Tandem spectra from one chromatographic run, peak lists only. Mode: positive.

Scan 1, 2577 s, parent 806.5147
	152.0078 | 6
	184.0747 | 10
	219.1758 | 5
	241.1581 | 4
	370.1766 | 22
	588.3454 | 16
	806.5135 | 100

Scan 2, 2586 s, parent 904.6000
	303.3074 | 21
	324.1576 | 26
	462.4175 | 27
	546.1053 | 61
	593.9966 | 25
	621.4078 | 69
	623.5244 | 60
	630.8861 | 32
	711.1809 | 55
	770.2515 | 41
	868.4568 | 66
	886.7435 | 100
	887.6025 | 26
	896.0927 | 84

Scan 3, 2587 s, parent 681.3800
	280.3457 | 6
	310.2592 | 30
	311.3013 | 18
	323.2431 | 42
	397.3678 | 9
	607.5402 | 9
	621.5253 | 37
	622.4483 | 100
	623.4548 | 8
	625.5056 | 8
	646.3615 | 22
	649.3621 | 10
	663.5684 | 37
	664.5544 | 9

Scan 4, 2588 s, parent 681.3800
	307.1628 | 12
	310.2592 | 15
	311.1782 | 19
	323.2904 | 55
	341.3217 | 14
	397.2838 | 30
	551.4740 | 15
	607.4685 | 17
	609.6247 | 9
	621.6008 | 26
	622.3352 | 100
	625.4247 | 31
	649.5951 | 11
	663.4566 | 32

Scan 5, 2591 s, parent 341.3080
	81.0967 | 23
	83.0921 | 18
	85.0994 | 10
	95.0786 | 31
	97.0910 | 30
	109.0644 | 24
	111.1032 | 18
	123.0934 | 23
	137.1368 | 16
	151.1164 | 7
	165.1062 | 5
	249.2053 | 14
	267.1997 | 48
	285.2519 | 100

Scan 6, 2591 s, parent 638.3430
	134.0380 | 2
	153.9898 | 2
	286.1731 | 2
	337.0247 | 4
	393.0883 | 8
	394.0927 | 8
	428.0958 | 2
	470.1237 | 3
	509.1768 | 4
	525.1828 | 8
	526.1866 | 23
	528.8615 | 2
	581.2470 | 12
	582.2500 | 100

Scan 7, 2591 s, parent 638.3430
	525.1784 | 2
	526.2111 | 2
	581.2672 | 16
	582.2752 | 100
	583.2949 | 3
	621.3109 | 84

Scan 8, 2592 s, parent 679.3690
	184.1817 | 28
	397.2802 | 29
	421.3028 | 27
	467.3169 | 30
	509.7854 | 64
	519.6207 | 72
	547.5433 | 25
	599.5382 | 63
	621.6520 | 34
	624.2762 | 40
	643.6199 | 77
	661.4763 | 53
	662.6296 | 100
	670.3844 | 23

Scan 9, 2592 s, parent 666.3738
	213.1658 | 1
	215.1446 | 3
	223.0534 | 3
	243.1764 | 1
	271.2073 | 6
	279.1164 | 8
	335.1795 | 11
	433.1575 | 5
	453.1261 | 7
	509.1889 | 37
	565.2515 | 16
	621.3148 | 100

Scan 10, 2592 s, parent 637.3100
	147.1178 | 4
	189.1648 | 1
	239.0484 | 3
	295.1117 | 2
	337.0259 | 14
	393.0892 | 27
	449.1516 | 1
	469.1208 | 6
	525.1838 | 46
	581.2473 | 100
	637.3090 | 9

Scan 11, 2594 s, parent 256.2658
	82.0726 | 21
	96.9364 | 24
	98.1179 | 35
	111.0769 | 21
	128.0443 | 18
	130.1193 | 22
	180.0907 | 34
	200.2163 | 43
	214.9893 | 24
	221.2002 | 35
	224.2316 | 87
	228.2618 | 33
	238.2498 | 100
	239.1837 | 77

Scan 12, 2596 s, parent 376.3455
	205.1569 | 2
	265.1434 | 2
	275.1144 | 2
	280.3120 | 2
	296.1116 | 1
	319.0921 | 5
	320.0889 | 10
	320.9510 | 13
	358.4405 | 8
	359.3546 | 100

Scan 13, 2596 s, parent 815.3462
	116.9688 | 30
	132.9688 | 2
	184.0745 | 40
	185.0782 | 3
	191.2260 | 2
	195.0374 | 100
	255.9703 | 2
	269.9977 | 2
	317.0232 | 2
	509.1618 | 3
	581.0691 | 2
	721.8250 | 2
	741.3970 | 2
	772.6447 | 2

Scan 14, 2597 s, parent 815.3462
	183.9352 | 9
	194.9695 | 100
	219.1825 | 4
	456.3826 | 2
	457.3620 | 22
	571.3611 | 2
	621.6381 | 2
	630.5713 | 4
	686.5085 | 3
	741.4213 | 2
	755.5743 | 27
	796.8828 | 3
	797.5986 | 4
	798.5830 | 5

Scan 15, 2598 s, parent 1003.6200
	623.4683 | 62
	627.3445 | 25
	643.3666 | 51
	644.3811 | 64
	645.3531 | 39
	693.5599 | 100
	725.6265 | 31
	735.5284 | 35
	793.5691 | 42
	798.4054 | 23
	918.2228 | 46
	957.4111 | 22
	985.0231 | 32
	985.7424 | 39

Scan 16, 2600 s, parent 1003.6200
	501.4552 | 28
	525.3385 | 28
	569.5300 | 25
	644.6156 | 88
	645.2847 | 100
	669.4088 | 42
	686.4364 | 33
	721.0607 | 22
	725.2924 | 47
	762.5588 | 58
	915.6786 | 25
	944.7925 | 50
	959.8253 | 45
	986.1593 | 81

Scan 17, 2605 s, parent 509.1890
	223.0109 | 12
	241.0349 | 1
	279.0802 | 8
	297.0870 | 1
	397.0709 | 4
	436.3539 | 1
	437.4430 | 1
	453.1140 | 100
	454.1177 | 3
	491.5106 | 1

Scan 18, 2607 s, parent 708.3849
	291.2932 | 3
	292.2669 | 2
	502.3007 | 3
	518.4670 | 2
	520.4446 | 2
	607.5874 | 3
	621.3729 | 100
	622.1899 | 2
	645.7612 | 2
	663.4575 | 29
	667.2915 | 19
	689.6813 | 3
	690.6395 | 5
	691.4930 | 12

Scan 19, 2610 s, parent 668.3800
	271.2074 | 2
	272.2108 | 2
	279.1162 | 2
	280.1199 | 2
	335.1794 | 3
	336.1824 | 5
	337.1857 | 3
	509.1876 | 3
	510.1924 | 10
	511.1950 | 16
	566.2555 | 5
	567.2582 | 16
	622.3182 | 11
	623.3220 | 100

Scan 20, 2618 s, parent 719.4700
	95.1186 | 2
	184.0746 | 100
	185.0784 | 11
	191.1444 | 8
	192.1478 | 8
	282.1064 | 3
	283.1693 | 2
	307.1923 | 2
	382.1831 | 2
	500.2798 | 3
	501.2799 | 6
	578.5264 | 4
	640.1503 | 2
	677.4992 | 2

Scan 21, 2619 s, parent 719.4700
	184.1001 | 4
	191.0767 | 3
	192.0662 | 4
	501.3782 | 2
	532.4111 | 3
	533.2692 | 3
	534.2949 | 5
	578.6493 | 6
	589.4560 | 2
	590.4642 | 2
	645.6151 | 9
	646.5013 | 19
	701.5964 | 13
	702.4717 | 100

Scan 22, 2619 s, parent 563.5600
	97.1018 | 50
	109.1019 | 42
	116.9915 | 38
	146.0110 | 32
	199.8883 | 42
	216.1143 | 36
	217.1266 | 34
	243.2507 | 31
	275.0796 | 33
	282.2809 | 90
	308.2980 | 100
	315.8854 | 34
	365.7334 | 35

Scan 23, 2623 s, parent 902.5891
	241.7798 | 9
	474.3015 | 6
	478.4218 | 9
	603.5983 | 100
	604.7375 | 9
	616.5201 | 6
	621.4337 | 9
	644.5259 | 9
	696.0530 | 9
	857.7274 | 7
	865.7878 | 8
	881.0391 | 9
	884.4996 | 18
	885.7599 | 32

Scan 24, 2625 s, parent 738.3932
	184.1303 | 2
	229.1498 | 4
	361.3651 | 1
	378.3716 | 12
	532.3973 | 31
	533.0553 | 2
	548.2651 | 100
	549.0054 | 2
	549.9485 | 1
	597.6344 | 11
	651.5059 | 3
	682.3582 | 48
	708.8796 | 1
	720.4547 | 6

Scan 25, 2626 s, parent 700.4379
	119.9457 | 5
	165.0996 | 6
	184.0728 | 10
	197.9588 | 5
	264.0968 | 12
	299.7809 | 6
	300.2910 | 5
	337.2767 | 12
	341.3087 | 5
	408.4933 | 5
	433.2457 | 16
	434.2520 | 21
	482.2640 | 29
	700.4354 | 100

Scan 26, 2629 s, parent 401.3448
	175.1558 | 7
	205.1621 | 3
	215.1756 | 3
	217.2625 | 3
	231.2511 | 3
	247.2521 | 3
	253.1673 | 4
	257.1654 | 7
	271.2650 | 4
	285.2759 | 3
	355.3513 | 8
	365.3287 | 48
	383.3181 | 100
	384.2717 | 3

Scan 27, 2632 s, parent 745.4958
	184.1068 | 8
	191.1032 | 51
	219.1252 | 24
	325.3103 | 5
	410.1794 | 31
	508.3808 | 7
	532.1570 | 28
	588.4420 | 25
	604.6390 | 56
	643.7069 | 12
	644.4355 | 79
	700.4272 | 100
	727.3550 | 8
	728.4244 | 15

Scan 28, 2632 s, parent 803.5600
	117.0917 | 4
	121.0287 | 7
	128.1360 | 4
	184.0744 | 13
	186.9251 | 4
	219.1758 | 100
	220.1792 | 34
	221.1819 | 7
	241.0789 | 4
	257.9256 | 4
	298.7857 | 4
	432.6584 | 4
	529.4525 | 5
	717.1488 | 5

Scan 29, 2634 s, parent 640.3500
	132.8740 | 7
	181.0282 | 7
	331.1327 | 14
	332.1326 | 18
	377.0958 | 8
	395.0898 | 12
	396.0989 | 10
	433.1520 | 14
	434.1595 | 21
	527.1902 | 18
	528.1906 | 34
	583.2551 | 23
	584.2561 | 100
	638.0963 | 7

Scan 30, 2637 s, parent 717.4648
	191.1085 | 8
	410.1849 | 3
	508.3958 | 2
	531.5775 | 2
	532.2645 | 6
	588.2597 | 4
	644.3945 | 28
	698.6527 | 2
	699.8580 | 16
	700.5089 | 100

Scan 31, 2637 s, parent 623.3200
	147.1180 | 3
	148.1212 | 2
	189.1654 | 1
	190.1682 | 1
	244.9992 | 2
	279.1161 | 1
	295.1113 | 1
	296.1149 | 1
	377.0947 | 2
	378.0971 | 2
	433.1572 | 11
	434.1605 | 19
	435.1631 | 10
	623.3218 | 100

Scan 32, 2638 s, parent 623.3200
	272.2437 | 10
	336.1964 | 8
	361.1438 | 11
	377.2404 | 11
	378.1304 | 9
	417.2023 | 78
	433.2365 | 57
	434.2058 | 100
	435.2212 | 24
	454.2117 | 9
	510.2905 | 26
	511.2815 | 34
	566.3262 | 42
	567.3130 | 84

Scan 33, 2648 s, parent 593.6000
	282.2951 | 13
	283.2735 | 3
	284.2429 | 49
	309.3451 | 45
	310.2577 | 100
	311.2250 | 8
	312.3665 | 15
	327.2868 | 15
	487.1197 | 3
	537.3269 | 4
	548.3049 | 2
	575.5058 | 21
	576.2704 | 5
	584.5790 | 4

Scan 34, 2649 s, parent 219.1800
	95.0500 | 1
	105.0456 | 2
	141.0015 | 13
	203.1447 | 2
	219.1760 | 100

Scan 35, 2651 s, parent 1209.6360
	426.3250 | 5
	918.4717 | 10
	920.6208 | 7
	928.5804 | 8
	950.4103 | 5
	968.3556 | 14
	983.2131 | 5
	1006.3878 | 19
	1024.4395 | 27
	1062.4083 | 13
	1080.4808 | 100
	1118.6674 | 6
	1136.5138 | 8
	1191.4453 | 7

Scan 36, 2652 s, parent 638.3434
	203.1363 | 2
	280.2487 | 2
	311.2969 | 4
	337.0246 | 3
	393.0901 | 8
	394.0924 | 8
	485.1293 | 2
	509.1749 | 3
	525.1816 | 8
	526.1870 | 25
	581.2476 | 13
	582.2503 | 100
	588.2809 | 2
	621.3080 | 2

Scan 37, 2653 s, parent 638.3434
	311.3585 | 1
	525.2583 | 1
	526.2579 | 3
	581.2923 | 14
	582.2886 | 100
	583.2318 | 4
	621.3002 | 87
	621.9722 | 2

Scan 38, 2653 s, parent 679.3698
	184.0482 | 20
	311.1994 | 20
	405.4500 | 24
	421.4350 | 23
	493.2054 | 27
	507.6049 | 35
	598.3876 | 22
	618.2861 | 29
	621.3753 | 100
	623.6188 | 16
	638.6435 | 25
	661.5370 | 31
	662.5871 | 64
	664.4064 | 28

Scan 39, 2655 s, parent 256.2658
	88.0666 | 100
	116.1575 | 33
	125.1656 | 15
	140.9125 | 16
	144.1536 | 14
	148.0218 | 12
	154.1743 | 16
	172.1657 | 29
	186.1702 | 42
	196.2455 | 22
	200.2412 | 46
	203.1688 | 14
	211.1574 | 16
	238.1632 | 48

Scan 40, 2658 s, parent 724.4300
	191.1443 | 1
	192.1479 | 1
	213.1265 | 11
	214.1300 | 8
	215.1330 | 2
	532.2825 | 5
	533.2853 | 20
	534.2880 | 23
	724.4263 | 100

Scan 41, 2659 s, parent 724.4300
	213.1152 | 1
	214.1201 | 1
	219.1930 | 1
	361.2398 | 4
	364.2292 | 11
	532.3318 | 15
	533.2988 | 45
	534.2899 | 50
	535.4429 | 1
	683.2422 | 1
	706.6390 | 3
	707.5427 | 1
	724.4214 | 100

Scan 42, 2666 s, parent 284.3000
	81.0528 | 5
	82.0647 | 5
	88.1252 | 15
	102.0927 | 11
	112.1219 | 10
	134.9964 | 8
	144.1721 | 13
	151.1810 | 5
	200.1444 | 6
	206.2473 | 5
	213.2624 | 9
	249.2270 | 83
	266.2388 | 33
	267.2250 | 100

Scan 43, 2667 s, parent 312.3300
	81.0939 | 3
	123.0788 | 4
	124.1312 | 3
	126.1513 | 3
	137.1602 | 3
	138.1372 | 4
	222.2239 | 7
	238.2599 | 7
	239.2885 | 25
	240.2739 | 100
	256.3012 | 10
	257.2380 | 18
	258.2722 | 42
	277.2956 | 15

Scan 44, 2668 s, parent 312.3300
	123.1201 | 5
	125.1440 | 4
	126.1307 | 4
	137.1648 | 4
	138.1060 | 4
	220.2590 | 4
	222.1998 | 8
	238.2172 | 6
	239.2751 | 32
	240.2494 | 100
	257.2444 | 14
	258.2697 | 46
	294.3259 | 9
	295.2872 | 32

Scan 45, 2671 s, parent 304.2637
	205.2153 | 2
	206.2064 | 3
	219.2760 | 1
	222.2677 | 3
	233.2199 | 3
	244.1606 | 1
	248.2733 | 4
	269.2387 | 3
	286.1474 | 14
	287.2110 | 6
	304.2654 | 100

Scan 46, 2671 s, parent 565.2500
	215.1174 | 4
	241.2081 | 5
	271.1822 | 11
	279.0998 | 5
	281.3356 | 5
	282.2635 | 5
	284.2929 | 2
	309.2471 | 6
	327.3731 | 3
	335.1576 | 15
	453.1883 | 6
	509.1837 | 100
	509.9707 | 5
	547.5399 | 2

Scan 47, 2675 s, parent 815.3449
	104.1082 | 2
	116.9687 | 20
	169.0068 | 2
	184.0745 | 100
	185.0791 | 7
	186.0793 | 2
	195.0373 | 82
	219.1755 | 6
	294.7993 | 2
	473.7946 | 3
	546.5323 | 2
	608.0027 | 2
	696.0356 | 2
	812.0824 | 2

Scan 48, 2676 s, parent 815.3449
	184.0778 | 16
	194.9570 | 100
	556.2984 | 4
	574.0628 | 4
	612.2230 | 3
	630.6456 | 10
	673.7363 | 3
	674.5825 | 2
	740.5610 | 4
	759.5386 | 5
	769.6410 | 2
	771.5258 | 2
	796.4591 | 2
	797.4952 | 8

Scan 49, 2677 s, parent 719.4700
	126.1201 | 5
	135.0821 | 11
	149.0967 | 5
	163.0561 | 4
	184.0742 | 25
	191.1442 | 100
	192.1478 | 73
	193.1501 | 14
	271.3386 | 4
	426.1111 | 5
	470.4119 | 4
	486.7736 | 4
	533.2335 | 4
	676.3497 | 5

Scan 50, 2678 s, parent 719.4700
	191.1000 | 4
	192.1393 | 3
	411.2811 | 2
	412.2294 | 1
	532.4167 | 1
	533.4028 | 3
	534.3049 | 4
	589.5673 | 1
	590.4172 | 2
	644.8921 | 3
	645.6177 | 6
	646.4371 | 23
	701.5854 | 13
	702.4751 | 100

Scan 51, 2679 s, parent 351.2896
	125.1108 | 6
	151.1248 | 5
	235.2747 | 5
	239.2117 | 7
	249.2308 | 6
	275.1653 | 5
	279.3252 | 5
	281.2924 | 5
	294.2753 | 4
	315.3214 | 16
	316.3799 | 5
	323.3861 | 7
	333.3502 | 100
	334.2410 | 27

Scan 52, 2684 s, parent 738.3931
	229.0466 | 2
	378.2117 | 4
	532.3470 | 2
	548.2604 | 100
	597.6316 | 4
	609.3326 | 1
	679.5969 | 1
	682.2802 | 8
	695.4750 | 4
	720.1608 | 2

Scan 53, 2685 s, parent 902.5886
	516.3625 | 18
	565.4883 | 14
	575.4213 | 48
	603.6798 | 100
	645.4167 | 26
	684.3628 | 19
	738.5519 | 13
	747.0319 | 17
	782.7244 | 21
	842.6653 | 16
	866.9858 | 23
	882.2782 | 18
	884.6108 | 21
	885.6707 | 32

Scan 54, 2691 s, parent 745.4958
	135.0814 | 13
	138.9198 | 1
	149.0976 | 4
	163.1494 | 4
	184.0745 | 10
	185.0782 | 2
	191.1443 | 100
	378.3245 | 1
	532.2745 | 1
	604.5401 | 2

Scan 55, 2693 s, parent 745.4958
	191.0271 | 53
	219.1009 | 8
	325.2728 | 4
	410.1192 | 27
	452.2505 | 4
	466.0905 | 5
	508.2825 | 8
	531.4122 | 4
	532.2427 | 30
	588.3861 | 39
	604.6781 | 15
	642.2806 | 5
	644.3450 | 84
	700.3624 | 100

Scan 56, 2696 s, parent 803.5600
	203.1916 | 5
	204.1736 | 6
	219.1230 | 100
	220.2030 | 76
	221.1842 | 24
	413.3813 | 4
	560.4470 | 7
	561.2855 | 5
	608.3379 | 4
	673.6415 | 5
	730.5193 | 13
	745.5730 | 7
	784.7800 | 9
	786.3918 | 60

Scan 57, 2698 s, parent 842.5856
	331.3537 | 34
	353.4155 | 25
	379.7986 | 39
	425.0775 | 22
	505.5116 | 23
	582.4008 | 24
	640.3378 | 21
	702.2197 | 24
	722.4912 | 100
	782.7477 | 21
	786.5072 | 32
	798.5569 | 21
	822.2227 | 22
	824.9370 | 64

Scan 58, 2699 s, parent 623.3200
	147.1179 | 3
	148.1215 | 2
	189.1649 | 1
	244.9992 | 2
	295.1118 | 1
	296.1158 | 1
	321.0309 | 1
	377.0948 | 2
	378.0977 | 2
	433.1573 | 11
	434.1603 | 21
	435.1631 | 10
	566.2540 | 1
	623.3219 | 100

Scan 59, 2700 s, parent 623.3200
	272.2638 | 8
	335.1788 | 7
	336.2164 | 9
	337.1915 | 9
	417.1765 | 39
	433.2019 | 38
	434.1671 | 57
	435.1491 | 16
	454.1672 | 6
	510.2161 | 24
	511.2458 | 29
	566.2867 | 31
	567.2825 | 90
	623.3216 | 100

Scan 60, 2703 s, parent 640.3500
	311.2710 | 29
	312.3532 | 33
	313.3200 | 10
	433.2108 | 14
	434.2460 | 24
	528.4495 | 5
	577.5837 | 6
	583.1680 | 26
	584.2401 | 100
	585.3989 | 6
	589.5138 | 4
	622.4431 | 26
	623.3475 | 76
	624.1414 | 4

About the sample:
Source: Mus musculus
Mass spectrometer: LTQ Orbitrap Velos
Preparation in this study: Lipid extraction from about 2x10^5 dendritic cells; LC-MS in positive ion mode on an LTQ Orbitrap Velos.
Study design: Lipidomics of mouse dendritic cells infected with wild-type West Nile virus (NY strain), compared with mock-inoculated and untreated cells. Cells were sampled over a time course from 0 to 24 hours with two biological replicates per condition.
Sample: method: lipidomics, positive mode, LTQ Orbitrap Velos; treatment: mock inoculum; material: dendritic cells; time: 12 h
Title: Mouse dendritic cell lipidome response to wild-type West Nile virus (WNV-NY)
